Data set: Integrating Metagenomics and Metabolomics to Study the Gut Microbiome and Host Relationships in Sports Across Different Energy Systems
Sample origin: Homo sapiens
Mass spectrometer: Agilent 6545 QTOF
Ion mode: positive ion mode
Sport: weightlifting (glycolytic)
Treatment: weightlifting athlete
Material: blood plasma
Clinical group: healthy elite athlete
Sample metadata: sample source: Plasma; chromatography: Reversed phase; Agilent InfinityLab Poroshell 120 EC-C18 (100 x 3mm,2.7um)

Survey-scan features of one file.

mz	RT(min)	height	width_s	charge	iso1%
604.293	11.13	3.0e3	6	1	47
637.419	11.13	2.9e3	5	-	-
615.262	11.13	2.8e3	6	1	56
588.314	11.13	2.8e3	6	1	43
591.263	11.13	2.1e3	5	-	-
578.258	11.13	1.8e3	6	-	-
622.263	11.13	1.5e3	6	-	-
166.063	11.13	1.5e3	6	-	-
1074.656	11.15	7.4e3	5	2	110
818.964	11.15	7.4e3	4	2	56
281.295	11.15	7.3e3	5	1	24
526.329	11.15	6.0e3	5	1	34
1090.130	11.15	5.4e3	5	2	179
558.796	11.15	4.5e3	4	-	-
831.466	11.15	3.4e3	4	2	69
830.461	11.15	3.2e3	4	-	-
240.100	11.15	3.1e3	4	-	-
802.990	11.15	2.4e3	4	2	118
1082.643	11.15	2.4e3	4	-	-
570.794	11.15	2.1e3	5	-	-
551.312	11.15	1.9e3	6	-	-
811.477	11.15	1.8e3	4	-	-
312.029	11.15	1.7e3	6	-	-
832.967	11.15	1.5e3	4	-	-
822.978	11.15	1.2e3	4	-	-
803.985	11.17	7.2e3	4	1	30
1087.156	11.17	5.5e3	4	1	73
643.258	11.17	5.0e3	5	1	52
598.260	11.17	3.9e3	4	-	-
815.987	11.17	3.8e3	5	2	108
563.313	11.17	3.1e3	7	-	-
571.297	11.17	2.8e3	6	2	48
507.249	11.17	2.5e3	5	-	-
600.260	11.17	2.3e3	5	1	48
814.986	11.17	2.2e3	4	2	73
628.292	11.17	1.7e3	5	-	-
639.261	11.17	1.5e3	4	-	-
556.322	11.17	1.5e3	5	-	-
586.308	11.18	4.5e3	5	1	52
633.227	11.18	3.2e3	3	-	-
609.230	11.18	2.9e3	5	-	-
682.290	11.18	2.4e3	4	-	-
687.245	11.18	2.4e3	4	-	-
640.284	11.18	1.8e3	7	-	-
889.343	11.18	1.5e3	4	-	-
658.292	11.20	2.9e3	11	-	-
630.296	11.20	2.6e3	5	-	-
677.215	11.20	2.4e3	3	-	-
472.341	11.20	1.8e3	3	-	-
611.228	11.20	1.6e3	6	-	-
667.189	11.20	1.2e3	6	-	-
140.069	11.22	1.3e3	8	-	-
346.333	11.22	1.3e3	4	-	-
496.340	11.23	4.4e3	5	-	-
786.655	11.25	1.3e3	4	-	-
315.196	11.27	5.5e3	5	1	29
133.102	11.27	3.9e3	4	-	-
337.178	11.27	2.6e3	5	-	-
189.091	11.27	2.1e3	6	-	-
281.052	11.27	2.0e3	4	-	-
105.070	11.27	1.9e3	9	-	-
121.101	11.27	1.4e3	28	-	-
448.343	11.28	8.7e3	5	1	33
468.346	11.28	3.6e3	4	1	34
242.284	11.28	2.8e3	4	-	-
454.293	11.30	5.7e3	4	-	-
478.293	11.30	2.3e3	5	1	26
313.274	11.32	7.0e3	4	1	22
332.332	11.32	5.8e3	5	-	-
212.237	11.32	1.7e3	9	-	-
408.129	11.32	1.3e3	11	-	-
781.556	11.35	2.4e3	12	-	-
158.191	11.35	1.7e3	4	-	-
186.221	11.35	1.4e3	6	-	-
542.321	11.37	4.7e3	5	1	36
272.222	11.37	3.0e3	6	-	-
653.216	11.37	1.6e3	6	-	-
530.320	11.37	1.3e3	8	-	-
1044.586	11.38	9.2e3	4	1	67
755.987	11.38	9.1e3	3	2	71
596.264	11.38	8.7e3	5	1	32
399.359	11.38	8.6e3	5	1	26
538.309	11.38	8.1e3	5	1	30
1080.563	11.38	8.1e3	5	1	59
523.301	11.38	6.0e3	4	-	-
296.296	11.38	6.0e3	5	1	32
770.967	11.38	5.8e3	3	-	-
522.798	11.38	4.5e3	4	-	-
830.553	11.38	4.5e3	4	-	-
240.099	11.38	4.1e3	5	-	-
754.991	11.38	3.8e3	4	-	-
524.300	11.38	3.7e3	3	-	-
258.110	11.38	3.7e3	5	-	-
166.063	11.38	3.7e3	4	-	-
515.313	11.38	3.5e3	5	2	51
579.262	11.38	3.5e3	6	1	52
841.342	11.38	3.4e3	5	1	41
618.248	11.38	3.2e3	6	1	48
479.352	11.38	2.9e3	5	-	-
600.262	11.38	1.9e3	5	-	-
